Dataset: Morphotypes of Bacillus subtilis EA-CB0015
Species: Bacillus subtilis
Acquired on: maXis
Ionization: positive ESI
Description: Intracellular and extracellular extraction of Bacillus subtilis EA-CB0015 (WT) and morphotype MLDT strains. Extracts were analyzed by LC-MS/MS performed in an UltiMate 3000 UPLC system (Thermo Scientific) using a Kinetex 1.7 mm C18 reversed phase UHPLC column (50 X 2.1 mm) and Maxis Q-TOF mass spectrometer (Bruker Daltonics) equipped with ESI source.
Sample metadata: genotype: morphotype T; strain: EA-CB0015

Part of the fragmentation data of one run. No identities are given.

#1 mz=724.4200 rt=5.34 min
102.058[27%]; 115.087[31%]; 226.118[93%]
227.119[24%]; 233.148[52%]; 327.168[25%]
441.231[26%]; 458.260[100%]; 459.259[33%]
607.312[41%]

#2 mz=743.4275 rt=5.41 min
115.088[14%]; 185.129[46%]; 187.150[10%]
198.118[16%]; 226.119[100%]; 227.117[9%]
327.169[15%]; 437.200[11%]; 440.249[11%]
743.425[10%]

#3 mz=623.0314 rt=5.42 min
331.954[15%]; 393.970[27%]; 413.980[15%]
415.972[15%]; 455.986[24%]; 475.994[25%]
477.990[46%]; 540.006[100%]; 558.017[36%]
623.032[87%]

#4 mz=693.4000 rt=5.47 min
102.053[19%]; 115.088[47%]; 187.144[11%]
198.122[24%]; 226.119[100%]; 227.121[19%]
231.100[17%]; 327.164[13%]; 340.250[42%]
575.321[15%]

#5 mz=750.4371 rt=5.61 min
115.087[23%]; 185.128[49%]; 187.141[8%]
198.122[40%]; 226.118[100%]; 227.121[14%]
309.154[18%]; 327.164[18%]; 700.903[8%]
750.435[14%]

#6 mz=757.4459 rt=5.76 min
115.089[19%]; 140.106[9%]; 185.127[55%]
198.126[21%]; 226.117[100%]; 227.122[13%]
244.122[8%]; 299.178[9%]; 309.154[14%]
327.166[20%]

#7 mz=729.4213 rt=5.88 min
102.058[34%]; 115.087[22%]; 198.120[25%]
226.118[100%]; 231.097[31%]; 384.309[22%]
412.306[42%]; 726.391[27%]; 726.887[27%]
729.419[20%]

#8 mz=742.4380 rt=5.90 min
102.058[10%]; 115.089[30%]; 185.090[12%]
185.128[25%]; 186.131[8%]; 198.121[24%]
226.118[100%]; 227.114[13%]; 309.157[16%]
327.168[23%]

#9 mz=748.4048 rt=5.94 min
102.057[13%]; 226.116[20%]; 520.734[14%]
521.757[14%]; 542.758[16%]; 726.380[13%]
726.895[12%]; 734.901[14%]; 739.398[15%]
748.403[100%]

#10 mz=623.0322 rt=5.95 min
393.970[21%]; 413.975[16%]; 415.972[17%]
455.989[17%]; 475.994[18%]; 477.989[34%]
540.006[100%]; 541.010[14%]; 558.017[32%]
623.034[89%]

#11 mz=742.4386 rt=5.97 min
102.056[18%]; 115.089[31%]; 140.109[12%]
185.128[80%]; 198.124[45%]; 226.118[100%]
227.119[17%]; 309.155[21%]; 327.167[27%]
742.434[15%]

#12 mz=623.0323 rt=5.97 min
331.954[14%]; 393.971[20%]; 413.978[14%]
415.971[14%]; 455.987[19%]; 475.995[24%]
477.990[38%]; 540.007[98%]; 558.018[30%]
623.034[100%]

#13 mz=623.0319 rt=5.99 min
331.951[14%]; 393.972[19%]; 413.976[16%]
455.987[16%]; 475.991[19%]; 477.988[39%]
540.005[100%]; 541.009[13%]; 558.017[33%]
623.033[84%]

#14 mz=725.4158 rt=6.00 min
97.080[14%]; 102.057[53%]; 115.088[100%]
187.145[17%]; 198.121[15%]; 226.118[59%]
231.096[17%]; 382.292[32%]; 518.356[27%]
534.777[19%]

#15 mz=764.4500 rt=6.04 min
115.088[25%]; 140.106[12%]; 185.127[64%]
198.122[65%]; 213.093[12%]; 226.119[100%]
299.173[14%]; 309.154[25%]; 327.164[26%]
764.442[14%]

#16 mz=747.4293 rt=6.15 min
102.058[14%]; 115.089[29%]; 185.130[29%]
187.140[15%]; 198.124[27%]; 226.118[100%]
227.121[10%]; 231.102[14%]; 327.161[12%]
705.982[10%]

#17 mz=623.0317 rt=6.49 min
331.953[15%]; 393.969[29%]; 413.975[17%]
415.971[17%]; 455.988[20%]; 475.993[21%]
477.988[37%]; 540.006[100%]; 558.018[34%]
623.030[90%]

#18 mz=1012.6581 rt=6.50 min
227.176[25%]; 245.186[17%]; 328.208[87%]
329.215[20%]; 441.292[100%]; 554.376[48%]
555.381[19%]; 653.445[30%]; 685.450[46%]
686.452[24%]

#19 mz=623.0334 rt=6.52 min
331.952[11%]; 393.969[25%]; 413.977[17%]
415.971[15%]; 455.989[22%]; 475.993[23%]
477.988[42%]; 540.006[100%]; 558.016[35%]
623.032[83%]

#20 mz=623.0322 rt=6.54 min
351.961[11%]; 393.971[25%]; 413.975[16%]
415.972[12%]; 455.986[17%]; 475.993[24%]
477.989[41%]; 540.006[100%]; 558.016[33%]
623.032[80%]

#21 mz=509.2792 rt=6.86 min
97.107[7%]; 129.075[6%]; 164.927[6%]
295.148[6%]; 303.818[6%]; 320.096[5%]
320.757[5%]; 403.784[6%]; 453.223[17%]
509.275[100%]

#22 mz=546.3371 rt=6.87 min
111.043[6%]; 263.047[11%]; 319.106[39%]
320.110[6%]; 375.171[100%]; 376.171[18%]
377.180[10%]; 431.234[21%]; 432.229[8%]
487.291[6%]

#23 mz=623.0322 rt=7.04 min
331.952[14%]; 393.970[28%]; 413.976[20%]
415.971[15%]; 455.985[23%]; 475.993[26%]
477.989[40%]; 540.005[100%]; 558.016[31%]
623.032[83%]

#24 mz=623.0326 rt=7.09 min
331.950[12%]; 393.970[24%]; 413.977[15%]
415.973[18%]; 455.989[22%]; 475.995[24%]
477.988[44%]; 540.006[100%]; 558.016[36%]
623.032[89%]

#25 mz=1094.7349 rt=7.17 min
227.175[36%]; 328.184[36%]; 356.240[97%]
414.256[27%]; 441.271[100%]; 442.278[33%]
469.327[87%]; 582.413[60%]; 622.027[29%]
1094.742[41%]

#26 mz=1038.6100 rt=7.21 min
199.181[10%]; 229.122[9%]; 554.395[8%]
696.433[7%]; 697.434[7%]; 698.450[10%]
1020.547[8%]; 1020.607[12%]; 1021.620[9%]
1038.613[100%]

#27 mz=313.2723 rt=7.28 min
95.089[31%]; 109.099[14%]; 135.117[6%]
137.135[7%]; 201.184[6%]; 239.231[7%]
257.247[17%]; 258.251[13%]; 275.259[9%]
313.271[100%]

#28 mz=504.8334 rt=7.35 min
195.173[41%]; 199.181[86%]; 201.124[55%]
227.175[100%]; 229.118[54%]; 245.185[26%]
324.216[57%]; 328.187[46%]; 342.219[42%]
441.270[38%]

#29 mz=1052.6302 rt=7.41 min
227.169[12%]; 342.232[14%]; 710.458[11%]
711.436[11%]; 729.421[9%]; 1030.641[15%]
1034.610[41%]; 1035.607[11%]; 1049.622[17%]
1052.624[100%]

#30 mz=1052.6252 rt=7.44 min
208.131[5%]; 342.176[4%]; 685.453[6%]
710.441[6%]; 1030.620[7%]; 1031.646[5%]
1032.674[6%]; 1034.609[9%]; 1035.628[9%]
1052.626[100%]

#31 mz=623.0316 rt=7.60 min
331.953[14%]; 393.968[30%]; 415.972[18%]
455.986[26%]; 475.995[26%]; 477.989[48%]
540.007[100%]; 541.010[14%]; 558.014[43%]
623.031[92%]

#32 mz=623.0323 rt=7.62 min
331.951[10%]; 393.969[20%]; 413.975[14%]
415.973[13%]; 455.985[18%]; 475.994[20%]
477.990[30%]; 540.006[100%]; 558.017[31%]
623.032[83%]

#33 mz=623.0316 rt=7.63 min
331.952[12%]; 393.970[24%]; 413.976[15%]
415.971[13%]; 455.988[19%]; 475.992[24%]
477.989[43%]; 540.005[100%]; 558.017[39%]
623.032[97%]

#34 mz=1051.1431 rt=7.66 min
441.269[14%]; 582.410[8%]; 685.450[11%]
686.459[6%]; 1022.681[9%]; 1023.687[8%]
1045.659[10%]; 1046.666[100%]; 1047.667[64%]
1048.662[18%]

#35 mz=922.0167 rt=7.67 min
283.113[5%]; 301.114[9%]; 441.278[6%]
523.468[49%]; 524.474[23%]; 525.457[4%]
685.450[9%]; 823.557[7%]; 909.602[4%]
922.016[100%]

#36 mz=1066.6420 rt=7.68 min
198.973[7%]; 380.977[7%]; 410.264[9%]
471.379[7%]; 684.468[15%]; 1022.681[7%]
1044.665[7%]; 1048.629[15%]; 1050.652[10%]
1066.642[100%]

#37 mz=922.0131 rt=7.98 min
193.186[5%]; 204.066[5%]; 212.215[6%]
281.104[5%]; 370.262[5%]; 523.481[20%]
524.474[13%]; 551.503[8%]; 789.990[6%]
922.014[100%]

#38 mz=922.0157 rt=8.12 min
109.104[7%]; 348.000[6%]; 512.170[7%]
523.455[12%]; 524.460[6%]; 537.481[6%]
670.469[7%]; 753.436[6%]; 790.012[16%]
922.003[100%]

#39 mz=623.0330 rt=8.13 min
393.970[28%]; 413.976[18%]; 415.973[18%]
455.986[24%]; 475.992[27%]; 477.989[37%]
540.006[100%]; 541.009[16%]; 558.019[31%]
623.032[79%]

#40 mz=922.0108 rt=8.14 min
109.104[7%]; 184.875[6%]; 267.122[6%]
287.995[5%]; 371.155[7%]; 523.470[20%]
551.504[10%]; 753.472[8%]; 754.465[7%]
922.013[100%]

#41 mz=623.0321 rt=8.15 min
331.952[16%]; 393.970[32%]; 413.976[20%]
415.971[22%]; 455.986[25%]; 475.993[30%]
477.988[41%]; 540.005[100%]; 558.017[39%]
623.032[90%]

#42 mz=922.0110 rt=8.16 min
194.093[4%]; 198.970[10%]; 284.811[5%]
371.172[4%]; 523.464[8%]; 631.393[6%]
753.440[6%]; 753.478[5%]; 754.444[5%]
922.008[100%]

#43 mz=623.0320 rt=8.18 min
331.953[17%]; 393.969[30%]; 413.977[17%]
415.970[16%]; 455.986[21%]; 475.992[28%]
477.989[49%]; 540.005[100%]; 558.017[39%]
623.031[81%]

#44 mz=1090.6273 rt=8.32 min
226.049[25%]; 244.057[23%]; 286.066[57%]
287.076[20%]; 334.068[25%]; 352.077[80%]
370.086[86%]; 388.097[100%]; 496.119[38%]
550.166[23%]

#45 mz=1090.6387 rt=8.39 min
152.070[24%]; 226.047[27%]; 286.068[63%]
352.078[71%]; 370.086[38%]; 388.098[100%]
478.109[24%]; 496.121[28%]; 514.142[26%]
532.154[35%]

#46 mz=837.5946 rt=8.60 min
123.113[11%]; 196.908[8%]; 284.812[7%]
301.116[13%]; 461.088[9%]; 537.485[100%]
538.508[20%]; 613.319[7%]; 671.471[9%]
837.591[8%]

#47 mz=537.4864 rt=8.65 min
95.084[7%]; 109.097[9%]; 110.110[8%]
254.036[7%]; 254.246[7%]; 281.290[8%]
282.277[100%]; 283.278[11%]; 299.303[14%]
537.478[14%]

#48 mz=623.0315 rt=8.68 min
331.951[12%]; 393.970[23%]; 413.976[15%]
415.972[14%]; 455.986[21%]; 475.993[23%]
477.989[44%]; 540.005[100%]; 558.015[34%]
623.031[81%]

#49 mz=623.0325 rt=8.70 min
331.952[15%]; 393.969[23%]; 413.978[16%]
415.972[18%]; 455.989[22%]; 475.992[26%]
477.990[45%]; 540.005[100%]; 558.015[40%]
623.032[89%]

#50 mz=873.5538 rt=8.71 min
285.240[11%]; 415.170[14%]; 523.467[9%]
527.297[9%]; 537.483[9%]; 617.315[9%]
631.331[10%]; 632.353[7%]; 645.359[8%]
873.558[100%]

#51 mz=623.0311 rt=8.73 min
331.951[11%]; 393.970[18%]; 413.977[15%]
415.971[13%]; 455.984[13%]; 475.993[22%]
477.989[36%]; 540.006[100%]; 558.014[30%]
623.033[77%]

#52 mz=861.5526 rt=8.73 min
149.059[12%]; 163.111[10%]; 415.172[100%]
416.182[21%]; 471.240[81%]; 472.238[21%]
527.299[57%]; 528.299[29%]; 563.226[20%]
581.235[13%]

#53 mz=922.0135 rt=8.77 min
198.979[9%]; 269.851[7%]; 284.821[12%]
415.176[13%]; 471.224[13%]; 472.251[8%]
527.298[12%]; 528.309[9%]; 529.303[9%]
922.012[100%]

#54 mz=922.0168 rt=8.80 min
190.902[8%]; 225.076[7%]; 246.846[7%]
259.170[9%]; 284.807[11%]; 416.120[9%]
523.440[9%]; 527.316[10%]; 754.475[9%]
922.008[100%]

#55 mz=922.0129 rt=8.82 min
190.901[12%]; 197.077[6%]; 198.975[7%]
214.107[7%]; 284.821[13%]; 309.951[6%]
415.175[8%]; 753.460[13%]; 790.002[7%]
922.015[100%]

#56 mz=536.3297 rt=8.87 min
147.117[6%]; 253.042[83%]; 254.045[11%]
282.279[11%]; 309.105[100%]; 310.108[16%]
327.111[9%]; 365.167[81%]; 366.172[22%]
421.228[12%]

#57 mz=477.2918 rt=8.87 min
105.069[2%]; 147.116[5%]; 177.012[3%]
253.042[100%]; 254.046[9%]; 271.054[3%]
309.103[35%]; 310.105[13%]; 365.166[20%]
366.167[3%]

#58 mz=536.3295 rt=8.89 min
253.042[94%]; 254.046[7%]; 282.280[23%]
309.103[100%]; 310.108[20%]; 327.118[12%]
365.165[93%]; 366.173[15%]; 383.176[7%]
421.226[11%]

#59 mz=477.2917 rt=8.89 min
147.117[16%]; 153.070[8%]; 177.011[6%]
251.048[5%]; 253.043[100%]; 254.035[9%]
309.107[38%]; 310.116[8%]; 365.172[20%]
366.186[5%]

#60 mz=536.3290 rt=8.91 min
126.060[7%]; 253.043[94%]; 254.043[8%]
282.278[74%]; 283.279[23%]; 309.104[100%]
310.109[20%]; 365.167[97%]; 366.168[13%]
421.232[10%]

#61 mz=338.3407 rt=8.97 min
102.096[59%]; 109.102[90%]; 163.150[91%]
172.165[54%]; 184.204[49%]; 237.212[57%]
256.271[82%]; 296.334[100%]; 303.304[94%]
321.318[68%]

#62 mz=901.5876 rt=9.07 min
195.004[4%]; 299.262[3%]; 313.273[1%]
314.281[2%]; 538.487[2%]; 645.346[9%]
646.348[4%]; 659.372[3%]; 660.357[2%]
901.588[100%]

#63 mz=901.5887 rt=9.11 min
195.003[4%]; 300.259[2%]; 313.262[2%]
314.272[4%]; 537.485[2%]; 631.332[3%]
645.351[8%]; 646.345[3%]; 659.366[4%]
901.589[100%]

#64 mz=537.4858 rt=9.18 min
109.101[13%]; 253.043[35%]; 281.292[24%]
282.278[100%]; 283.278[11%]; 299.311[18%]
309.102[14%]; 336.802[11%]; 365.166[28%]
537.485[16%]

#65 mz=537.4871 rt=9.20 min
253.043[19%]; 281.288[15%]; 282.278[100%]
283.278[17%]; 299.304[26%]; 309.100[28%]
318.798[12%]; 365.166[24%]; 381.811[12%]
426.802[18%]

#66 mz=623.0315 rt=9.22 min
331.954[12%]; 393.969[22%]; 413.976[18%]
415.970[18%]; 455.985[22%]; 475.996[25%]
477.989[43%]; 540.005[100%]; 558.018[34%]
623.033[96%]

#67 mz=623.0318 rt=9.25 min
331.953[17%]; 393.970[26%]; 413.975[20%]
415.974[19%]; 455.988[22%]; 475.992[27%]
477.990[41%]; 540.007[100%]; 558.019[43%]
623.032[97%]

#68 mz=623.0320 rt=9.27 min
331.952[16%]; 393.970[23%]; 413.977[17%]
415.974[14%]; 455.987[20%]; 475.992[21%]
477.990[41%]; 540.008[100%]; 558.017[34%]
623.035[85%]

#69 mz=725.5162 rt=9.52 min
127.041[13%]; 295.162[11%]; 365.172[13%]
469.279[26%]; 495.268[14%]; 538.496[11%]
551.305[12%]; 551.496[13%]; 685.437[11%]
725.517[100%]

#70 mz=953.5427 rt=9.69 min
163.110[23%]; 415.177[17%]; 563.228[100%]
564.230[38%]; 619.293[46%]; 620.296[19%]
675.354[39%]; 676.357[20%]; 731.417[37%]
732.419[20%]

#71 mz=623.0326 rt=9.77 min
393.973[25%]; 413.976[21%]; 415.974[20%]
455.990[23%]; 475.996[30%]; 477.987[34%]
540.007[100%]; 541.012[15%]; 558.014[31%]
623.033[80%]

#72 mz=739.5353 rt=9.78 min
198.974[27%]; 457.255[37%]; 458.258[10%]
497.307[7%]; 523.473[14%]; 551.505[10%]
569.381[100%]; 570.382[26%]; 737.504[12%]
739.535[32%]

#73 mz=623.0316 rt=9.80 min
331.954[21%]; 393.967[26%]; 413.976[24%]
415.975[18%]; 455.984[32%]; 475.992[23%]
477.991[47%]; 540.006[100%]; 558.014[46%]
623.033[83%]

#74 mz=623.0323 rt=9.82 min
331.954[23%]; 393.969[32%]; 413.975[19%]
415.969[16%]; 455.984[29%]; 475.993[36%]
477.991[52%]; 540.009[100%]; 558.016[50%]
623.035[94%]

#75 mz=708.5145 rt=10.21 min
307.123[11%]; 439.199[19%]; 495.263[63%]
496.265[31%]; 551.329[100%]; 552.333[28%]
607.389[50%]; 608.397[35%]; 663.460[45%]
664.481[15%]

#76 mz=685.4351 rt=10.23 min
685.435[100%]

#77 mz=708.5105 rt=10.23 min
439.202[18%]; 495.266[85%]; 496.267[31%]
551.327[100%]; 552.331[38%]; 607.391[83%]
608.395[36%]; 609.398[9%]; 663.454[53%]
664.458[25%]

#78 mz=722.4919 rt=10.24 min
439.201[6%]; 495.265[32%]; 496.270[8%]
551.329[29%]; 552.330[11%]; 607.393[22%]
608.395[8%]; 663.457[11%]; 664.458[5%]
685.436[100%]

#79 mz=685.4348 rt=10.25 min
685.435[100%]

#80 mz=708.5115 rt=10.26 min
439.202[19%]; 495.264[94%]; 496.268[30%]
551.327[100%]; 552.332[35%]; 607.390[78%]
608.395[30%]; 609.394[7%]; 663.453[44%]
664.458[20%]

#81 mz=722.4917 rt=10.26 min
439.202[8%]; 495.264[38%]; 496.267[12%]
551.328[40%]; 552.329[13%]; 607.389[29%]
608.393[10%]; 663.453[11%]; 664.458[6%]
685.435[100%]

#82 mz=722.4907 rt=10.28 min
439.203[9%]; 495.265[36%]; 496.270[13%]
551.327[39%]; 552.330[14%]; 607.388[27%]
608.395[11%]; 663.454[10%]; 664.455[6%]
685.435[100%]

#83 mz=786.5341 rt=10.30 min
123.091[7%]; 124.086[100%]; 125.085[22%]
439.211[6%]; 495.264[10%]; 551.322[8%]
563.472[11%]; 607.384[16%]; 608.388[6%]
663.442[9%]

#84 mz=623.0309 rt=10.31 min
331.947[24%]; 351.958[21%]; 393.966[41%]
413.976[22%]; 455.986[21%]; 475.988[40%]
477.982[57%]; 540.005[100%]; 558.020[33%]
623.028[95%]

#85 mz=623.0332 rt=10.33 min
289.937[14%]; 353.956[14%]; 413.970[14%]
455.999[28%]; 475.994[14%]; 477.988[50%]
540.007[100%]; 541.012[15%]; 558.020[22%]
623.034[85%]

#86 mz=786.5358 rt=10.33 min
122.100[7%]; 123.093[6%]; 124.088[100%]
125.085[11%]; 469.251[6%]; 495.264[12%]
551.321[20%]; 563.461[8%]; 607.388[6%]
663.446[11%]

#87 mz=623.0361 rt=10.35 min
181.085[16%]; 292.927[15%]; 351.952[23%]
371.965[19%]; 373.976[16%]; 393.964[22%]
477.990[28%]; 540.009[100%]; 558.021[28%]
623.033[61%]

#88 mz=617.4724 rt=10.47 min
97.065[4%]; 168.980[5%]; 209.023[4%]
242.941[4%]; 559.458[4%]; 559.517[100%]
560.517[31%]; 561.514[6%]; 562.529[6%]
615.576[4%]

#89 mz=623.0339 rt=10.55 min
351.964[24%]; 393.968[25%]; 413.979[23%]
455.979[26%]; 457.987[22%]; 477.989[29%]
540.006[100%]; 541.008[27%]; 558.022[50%]
623.029[99%]

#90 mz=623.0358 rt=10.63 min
193.084[34%]; 290.927[19%]; 351.961[20%]
393.965[20%]; 455.978[34%]; 475.991[35%]
477.993[63%]; 540.003[100%]; 558.017[27%]
623.027[95%]

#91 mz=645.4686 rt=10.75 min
153.059[5%]; 181.079[9%]; 299.260[9%]
303.117[4%]; 373.342[4%]; 577.396[4%]
577.480[100%]; 578.419[4%]; 578.479[36%]
579.498[10%]

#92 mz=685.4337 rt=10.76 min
132.980[5%]; 151.044[7%]; 181.079[5%]
209.072[5%]; 217.046[5%]; 323.212[6%]
324.131[5%]; 341.143[6%]; 423.369[5%]
685.437[100%]

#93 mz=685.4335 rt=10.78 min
118.092[6%]; 133.025[6%]; 158.968[5%]
163.071[6%]; 181.069[5%]; 181.087[6%]
241.014[5%]; 382.199[5%]; 557.039[5%]
685.435[100%]

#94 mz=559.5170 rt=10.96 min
134.999[5%]; 158.968[8%]; 173.021[6%]
179.069[5%]; 226.957[6%]; 249.136[4%]
288.083[4%]; 557.268[4%]; 557.477[5%]
559.516[100%]

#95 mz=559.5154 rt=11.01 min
158.965[7%]; 193.077[6%]; 268.119[6%]
273.106[5%]; 295.111[6%]; 369.171[5%]
423.191[10%]; 427.174[6%]; 557.440[6%]
559.515[100%]

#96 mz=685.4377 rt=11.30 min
195.069[7%]; 209.073[7%]; 229.103[7%]
237.109[9%]; 280.130[7%]; 329.168[8%]
348.128[7%]; 351.176[9%]; 367.179[9%]
685.431[100%]

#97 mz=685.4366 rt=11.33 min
147.001[6%]; 159.975[6%]; 170.974[5%]
179.069[5%]; 181.088[6%]; 281.127[5%]
317.224[6%]; 343.107[6%]; 442.997[5%]
685.438[100%]

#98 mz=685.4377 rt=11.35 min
123.043[7%]; 133.977[8%]; 174.010[9%]
175.035[7%]; 184.889[7%]; 205.011[8%]
225.108[10%]; 433.303[7%]; 493.268[7%]
685.444[100%]

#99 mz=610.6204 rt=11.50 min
281.290[27%]; 282.277[100%]; 283.279[19%]
299.301[19%]; 309.322[17%]; 310.307[77%]
311.310[25%]; 327.337[40%]; 565.574[8%]
566.568[9%]

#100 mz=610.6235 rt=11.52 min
281.294[17%]; 282.278[85%]; 283.283[13%]
299.303[38%]; 300.313[10%]; 309.324[26%]
310.311[100%]; 311.315[20%]; 327.333[37%]
565.568[13%]

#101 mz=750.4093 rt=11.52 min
193.082[3%]; 198.975[5%]; 693.336[4%]
709.380[100%]; 710.321[4%]; 710.383[44%]
711.271[3%]; 711.381[64%]; 712.392[18%]
750.412[5%]

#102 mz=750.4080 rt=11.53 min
194.997[2%]; 198.975[3%]; 653.306[2%]
693.342[4%]; 709.381[100%]; 710.382[48%]
711.380[46%]; 712.381[15%]; 713.373[2%]
750.401[3%]

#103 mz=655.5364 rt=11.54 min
95.078[7%]; 223.010[5%]; 226.954[12%]
237.106[10%]; 273.128[7%]; 283.067[6%]
285.139[5%]; 587.548[100%]; 588.548[39%]
589.552[9%]

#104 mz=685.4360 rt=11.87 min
123.040[6%]; 158.962[6%]; 174.018[6%]
197.073[9%]; 213.107[5%]; 225.076[6%]
295.114[5%]; 311.179[5%]; 397.186[8%]
685.430[100%]

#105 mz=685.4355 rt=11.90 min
138.064[8%]; 158.963[8%]; 211.098[9%]
223.100[8%]; 281.132[8%]; 293.136[9%]
343.227[9%]; 413.021[9%]; 421.225[8%]
685.431[100%]

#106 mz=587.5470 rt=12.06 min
123.121[8%]; 132.989[9%]; 140.064[5%]
158.962[5%]; 255.120[5%]; 273.069[5%]
311.153[5%]; 339.142[6%]; 381.186[5%]
587.546[100%]

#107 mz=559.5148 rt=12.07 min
158.961[13%]; 169.127[6%]; 193.004[7%]
213.011[10%]; 214.996[7%]; 269.130[6%]
278.983[6%]; 289.013[6%]; 301.076[5%]
559.517[100%]

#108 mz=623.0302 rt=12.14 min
289.947[12%]; 291.938[13%]; 331.951[14%]
393.971[33%]; 455.992[16%]; 477.990[40%]
540.007[100%]; 541.007[27%]; 558.014[23%]
623.033[98%]

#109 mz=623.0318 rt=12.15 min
274.927[14%]; 353.953[14%]; 393.968[34%]
413.981[20%]; 455.991[22%]; 475.993[21%]
477.991[39%]; 540.007[100%]; 558.019[36%]
623.032[87%]

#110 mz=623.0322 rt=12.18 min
331.956[20%]; 393.974[29%]; 415.966[17%]
455.989[24%]; 475.991[31%]; 477.992[50%]
540.005[100%]; 541.004[19%]; 558.012[41%]
623.033[95%]

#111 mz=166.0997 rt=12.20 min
98.076[6%]; 106.069[10%]; 109.045[6%]
119.063[8%]; 124.088[100%]; 125.088[13%]
138.113[6%]; 139.125[6%]; 148.089[11%]
149.076[12%]

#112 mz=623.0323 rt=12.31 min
289.946[14%]; 331.952[16%]; 393.970[24%]
413.973[19%]; 455.986[21%]; 475.999[28%]
477.988[36%]; 540.007[100%]; 558.019[26%]
623.034[92%]

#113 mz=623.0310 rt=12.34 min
331.953[15%]; 393.970[21%]; 413.975[10%]
415.972[12%]; 455.985[23%]; 475.994[24%]
477.988[38%]; 540.005[97%]; 558.018[31%]
623.033[100%]

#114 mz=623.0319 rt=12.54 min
331.955[12%]; 393.970[22%]; 413.976[16%]
415.972[14%]; 455.989[20%]; 475.994[22%]
477.989[37%]; 540.006[100%]; 558.015[33%]
623.032[80%]

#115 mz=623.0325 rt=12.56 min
331.953[14%]; 393.969[23%]; 413.977[19%]
415.974[13%]; 455.987[21%]; 475.996[25%]
477.990[39%]; 540.007[100%]; 558.017[34%]
623.033[85%]

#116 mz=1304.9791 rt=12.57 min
582.019[13%]; 602.022[10%]; 681.955[12%]
683.953[41%]; 685.944[14%]; 701.961[100%]
702.965[14%]; 703.962[38%]; 711.961[13%]
713.955[9%]

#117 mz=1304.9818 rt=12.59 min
582.021[14%]; 602.020[7%]; 663.941[7%]
681.954[13%]; 683.950[36%]; 685.952[17%]
701.962[100%]; 702.964[15%]; 703.961[38%]
711.957[17%]

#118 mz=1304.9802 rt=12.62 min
582.017[12%]; 602.027[11%]; 681.958[20%]
683.956[34%]; 685.957[13%]; 701.963[100%]
702.968[17%]; 703.964[51%]; 704.971[8%]
711.963[14%]
